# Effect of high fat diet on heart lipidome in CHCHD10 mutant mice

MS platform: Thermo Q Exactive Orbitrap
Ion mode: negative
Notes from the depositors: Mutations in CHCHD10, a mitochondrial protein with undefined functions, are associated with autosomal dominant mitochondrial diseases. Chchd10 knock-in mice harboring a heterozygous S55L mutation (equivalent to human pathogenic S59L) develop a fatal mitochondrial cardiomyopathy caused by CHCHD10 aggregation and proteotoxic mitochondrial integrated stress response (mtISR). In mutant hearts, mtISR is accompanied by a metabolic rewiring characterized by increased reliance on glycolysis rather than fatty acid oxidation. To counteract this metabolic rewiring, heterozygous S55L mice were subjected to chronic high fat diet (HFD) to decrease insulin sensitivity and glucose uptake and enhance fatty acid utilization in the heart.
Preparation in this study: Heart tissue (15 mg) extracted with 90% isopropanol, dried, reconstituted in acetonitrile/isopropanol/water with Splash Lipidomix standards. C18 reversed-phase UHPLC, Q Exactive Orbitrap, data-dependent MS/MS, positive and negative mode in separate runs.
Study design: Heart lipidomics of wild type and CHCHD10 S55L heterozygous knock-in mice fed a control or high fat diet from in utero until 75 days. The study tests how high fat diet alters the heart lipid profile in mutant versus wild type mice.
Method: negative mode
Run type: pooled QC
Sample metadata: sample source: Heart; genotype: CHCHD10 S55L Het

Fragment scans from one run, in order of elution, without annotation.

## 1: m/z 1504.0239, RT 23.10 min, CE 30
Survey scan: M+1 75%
78.9590 36
91.8048 8
91.8110 9
152.9959 61
279.2330 100
280.2369 10
281.2491 12
305.2484 10
307.2640 44
415.2245 10

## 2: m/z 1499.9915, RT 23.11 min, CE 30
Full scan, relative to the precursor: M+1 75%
52.9047 5
78.9588 24
81.9822 6
131.9187 6
135.9288 6
152.9958 40
194.8680 6
240.9055 7
255.9137 7
279.2324 100
280.2363 12
281.2486 27
449.4867 8
468.9470 7
545.6953 7
794.1240 9

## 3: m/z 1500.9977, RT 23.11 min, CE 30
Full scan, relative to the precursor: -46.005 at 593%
57.2801 6
71.1095 8
78.9590 19
87.2032 8
104.4520 8
152.9958 80
279.2326 100
280.2368 19
281.2482 40
325.7776 9
354.1935 9
385.8071 9
404.8804 10
406.9450 8
486.1893 9
530.0049 11
581.9183 10
692.2693 13
1282.3704 10
1398.5474 12

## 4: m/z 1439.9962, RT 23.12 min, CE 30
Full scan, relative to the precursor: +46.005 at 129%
78.9589 26
152.9958 34
255.2344 17
277.9214 15
279.2334 100
338.6540 15
420.3033 18
1071.6283 19
1131.8855 17

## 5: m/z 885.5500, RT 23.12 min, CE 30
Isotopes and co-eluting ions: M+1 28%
84.0881 78
90.9597 69
316.3568 100
324.8875 98
371.3146 91
613.0646 93
655.1633 99
719.8871 91

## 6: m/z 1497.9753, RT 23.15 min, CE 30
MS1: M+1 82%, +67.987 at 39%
69.9838 7
78.9591 11
152.9959 35
276.8301 10
279.2331 100
426.8598 10
561.9449 11
677.5432 11
757.6307 14
825.9727 11
1339.1300 13

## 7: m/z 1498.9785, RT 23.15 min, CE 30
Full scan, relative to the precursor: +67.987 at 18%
50.9689 7
78.9588 11
104.9102 9
119.1053 11
152.9959 50
279.2332 100
332.8282 10
871.3385 11
880.9243 12

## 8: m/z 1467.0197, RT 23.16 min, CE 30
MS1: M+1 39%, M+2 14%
78.9589 30
83.9700 7
152.9957 55
175.2198 7
264.2261 8
279.2321 100
280.2367 14
281.2491 32
286.2532 8
295.2644 13
333.6857 9
596.0088 9
668.7924 10
1137.9055 9

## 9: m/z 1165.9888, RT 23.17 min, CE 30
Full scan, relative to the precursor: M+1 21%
65.0638 60
157.9990 70
185.0624 76
229.0066 72
268.7301 69
306.1675 68
713.6424 100
997.9210 89

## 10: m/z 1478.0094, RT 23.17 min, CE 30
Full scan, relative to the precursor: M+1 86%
78.9590 29
152.9958 49
279.2330 100
280.2363 9
281.2485 26
307.2646 18
309.2812 5
415.2253 9
433.2358 4

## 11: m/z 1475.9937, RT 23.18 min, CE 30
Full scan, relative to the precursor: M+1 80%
78.9591 24
96.9697 4
152.9959 44
279.2331 100
280.2362 7
281.2484 9
305.2488 5
307.2643 11
415.2256 10
433.2365 4

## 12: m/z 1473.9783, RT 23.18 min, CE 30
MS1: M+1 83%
78.9590 21
152.9957 37
279.2330 100
281.2484 7
305.2479 11
415.2244 11

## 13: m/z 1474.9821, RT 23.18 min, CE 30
78.9591 32
152.9958 46
279.2328 100
280.2368 18
281.2493 12
305.2483 9
415.2257 5

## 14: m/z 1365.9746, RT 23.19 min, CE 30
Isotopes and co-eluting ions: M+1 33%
51.9554 66
57.9505 80
109.8688 96
142.8506 76
145.9942 72
193.0418 84
889.1043 100
1162.8088 88

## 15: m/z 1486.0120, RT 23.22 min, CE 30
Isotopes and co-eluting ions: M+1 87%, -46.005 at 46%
53.9722 13
78.9590 65
199.0197 19
267.2708 31
279.2325 100
403.2604 61
407.1813 16
672.9987 15
1146.5094 16

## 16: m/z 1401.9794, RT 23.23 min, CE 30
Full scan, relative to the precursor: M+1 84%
78.9590 26
152.9958 44
255.2333 100
279.2324 21
281.2492 24
391.2256 12
409.2345 8

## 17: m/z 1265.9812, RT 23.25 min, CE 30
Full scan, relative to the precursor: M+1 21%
83.9700 74
94.0420 69
108.0140 72
166.0058 80
287.8925 88
395.2388 77
503.4619 84
604.1362 95
749.1222 100
857.1441 98

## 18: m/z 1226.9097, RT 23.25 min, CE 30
78.9588 100
310.2535 11
421.2723 19
465.9465 12
641.2513 13
1080.5894 13

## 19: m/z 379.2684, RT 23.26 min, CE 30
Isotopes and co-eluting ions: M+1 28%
53.6039 14
69.1219 18
91.8056 68
91.8110 31
97.1617 23
229.9426 20
311.1696 27
333.2629 100

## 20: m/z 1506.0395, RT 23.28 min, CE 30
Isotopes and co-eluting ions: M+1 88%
51.2417 6
52.5902 6
52.7231 6
54.7073 6
55.8199 6
65.3264 6
67.6977 7
68.9494 7
78.9590 14
91.8050 36
91.8112 25
95.1740 8
96.9700 7
100.9085 8
128.1854 8
151.7263 7
152.9958 71
279.2328 100
281.2472 14
307.2629 10
309.2788 10
342.6072 8
415.2255 13
447.6572 9
1008.1844 11

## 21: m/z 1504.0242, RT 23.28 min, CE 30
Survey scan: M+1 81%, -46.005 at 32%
50.3907 7
52.5298 8
63.3822 9
65.3526 9
78.9589 40
91.8037 21
91.8096 58
107.4329 9
118.8479 9
135.9108 8
144.4561 11
152.9957 66
203.9586 9
279.2329 100
280.2378 11
281.2485 39
307.2659 37
450.8603 10
564.1627 14
640.8773 12
708.4130 11
826.5604 11
934.8359 11
1099.1427 11
1495.9087 11

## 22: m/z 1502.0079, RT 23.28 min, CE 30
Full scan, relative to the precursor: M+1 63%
52.7337 13
53.0789 14
63.7174 15
76.1937 16
78.9590 36
82.3710 13
95.8902 14
139.4904 16
152.9960 83
190.9785 15
279.2330 100
281.2494 35
305.2489 19
501.9914 18
588.2389 19
644.8594 20
872.8575 19
898.0845 24
969.1953 20
1167.9753 20
1263.6117 20

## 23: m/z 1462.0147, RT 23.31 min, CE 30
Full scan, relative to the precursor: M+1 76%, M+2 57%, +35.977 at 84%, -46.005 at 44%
52.9567 36
73.0592 44
78.9590 72
152.9961 64
218.9426 40
279.2332 100
316.3812 52
715.7849 49
988.5558 58
1039.0311 56

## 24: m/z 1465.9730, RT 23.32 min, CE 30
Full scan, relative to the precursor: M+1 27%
66.0337 15
77.0422 18
117.1327 18
152.9954 35
176.2135 17
183.0868 19
279.2329 100
281.2473 30
295.2634 26
896.9510 24
928.8470 22
1076.2441 20

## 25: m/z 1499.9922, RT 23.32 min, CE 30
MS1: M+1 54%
152.9963 55
279.2331 100
280.2348 18
281.2508 16
340.8549 17
584.4858 18
1069.6727 18

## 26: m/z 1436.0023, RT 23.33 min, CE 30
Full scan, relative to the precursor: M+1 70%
78.9591 31
152.9959 20
197.1691 13
245.9555 15
279.2332 100
366.4238 15
403.2635 16
425.8314 17
480.1006 14
759.8185 16

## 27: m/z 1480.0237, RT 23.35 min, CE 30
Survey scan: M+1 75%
78.9590 40
152.9958 62
279.2331 100
280.2368 15
281.2488 48
283.2645 8
307.2651 15
309.2789 13
415.2250 9

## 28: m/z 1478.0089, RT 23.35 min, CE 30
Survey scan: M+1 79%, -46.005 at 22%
78.9590 33
96.9695 9
152.9959 55
279.2331 100
280.2367 17
281.2495 32
307.2635 22
415.2241 11

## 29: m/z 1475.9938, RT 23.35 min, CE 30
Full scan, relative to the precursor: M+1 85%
78.9589 19
152.9957 43
279.2328 100
280.2364 9
281.2476 10
305.2485 4
307.2634 9
415.2253 12

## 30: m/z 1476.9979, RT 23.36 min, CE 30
78.9590 32
152.9959 57
279.2327 100
280.2371 18
281.2489 11
307.2644 16
415.2252 12
